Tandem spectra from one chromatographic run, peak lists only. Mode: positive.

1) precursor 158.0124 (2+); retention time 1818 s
56.9651 7
57.9350 8
72.0808 3
72.9582 1
75.9453 4
93.9559 6
97.9913 1
98.9753 100
116.0020 2
116.9719 82
116.9859 81
126.9676 2
131.9953 8
134.0121 1
134.9586 10
134.9964 42
152.9692 37
153.0070 4
170.9798 3
175.9851 4

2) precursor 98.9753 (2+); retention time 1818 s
56.9651 100
57.0338 1
71.0492 5
81.0699 2
98.9753 53
116.9859 45

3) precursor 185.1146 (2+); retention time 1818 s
55.0545 10
67.0543 8
68.9971 8
69.0699 23
81.0698 17
83.0855 19
85.0648 6
93.0698 36
95.0855 9
97.0648 27
97.1012 23
101.0084 7
102.0090 18
107.0855 43
109.1012 9
111.0804 7
119.0189 36
120.0194 98
121.1011 18
125.0712 6
125.0961 8
129.0181 11
137.0296 7
138.0305 18
139.0756 6
139.1120 9
141.1388 10
143.0357 10
144.0326 18
149.0960 8
149.1324 9
162.0309 9
162.0429 33
167.1069 20
180.0426 7
185.1149 100

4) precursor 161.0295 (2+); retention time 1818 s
87.0441 6
101.0083 17
105.0699 2
119.0190 100
119.0857 2
120.0193 3
133.0648 5
133.1010 1
137.0296 32
143.0352 7
161.0296 7
179.0401 8
179.0568 2

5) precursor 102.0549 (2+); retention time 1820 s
55.0546 1
56.0498 100
57.0702 19
58.0654 4
58.0735 16
60.0446 23
60.0810 17
74.0237 3
74.0600 9
74.0965 5
84.0444 26
84.0808 5
85.0284 4
85.0648 3
102.0550 22

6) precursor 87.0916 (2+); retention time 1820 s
53.0389 2
58.0654 2
59.0494 7
59.0607 4
69.0336 3
70.0652 68
87.0917 100

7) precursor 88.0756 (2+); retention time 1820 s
53.0389 1
56.0498 1
60.0446 3
70.0652 30
71.0492 2
71.0686 2
72.9980 3
88.0757 100

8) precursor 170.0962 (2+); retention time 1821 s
68.0495 1
70.0652 2
92.0494 9
93.0573 8
110.0682 1
111.0917 11
170.0964 100

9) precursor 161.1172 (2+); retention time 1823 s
57.0701 1
87.0440 10
91.6224 2
101.0083 13
105.0698 2
119.0190 100
119.0856 2
120.0195 3
133.0648 7
133.1014 2
137.0295 32
143.0354 6
179.0400 7
179.0567 3

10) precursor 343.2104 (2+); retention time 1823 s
57.0702 14
58.0654 2
68.9971 2
70.0651 2
74.0601 6
86.0600 13
98.0601 3
110.0600 2
111.0077 5
139.0026 100
157.0132 98
158.0810 2
175.0238 2
176.0919 5
204.0979 2
221.1242 6
246.1194 7
261.0300 6
263.1458 31
264.1486 2

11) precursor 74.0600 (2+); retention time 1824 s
56.0498 12
57.0338 23
74.0600 100

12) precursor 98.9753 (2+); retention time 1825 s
56.9651 100
57.0338 1
71.0492 5
71.0604 1
81.0699 2
82.0651 1
98.9753 55
116.9859 40

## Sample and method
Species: Mus musculus
MS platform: Thermo Exactive Plus Orbitrap
This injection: time: 9 h; genotype: wild type; method: HILIC, positive mode; material: bone marrow-derived macrophages; treatment: cystine starvation plus LPS; chromatography: HILIC; XBridge BEH Amide (150 x 2.1mm, 2.5um)
Study: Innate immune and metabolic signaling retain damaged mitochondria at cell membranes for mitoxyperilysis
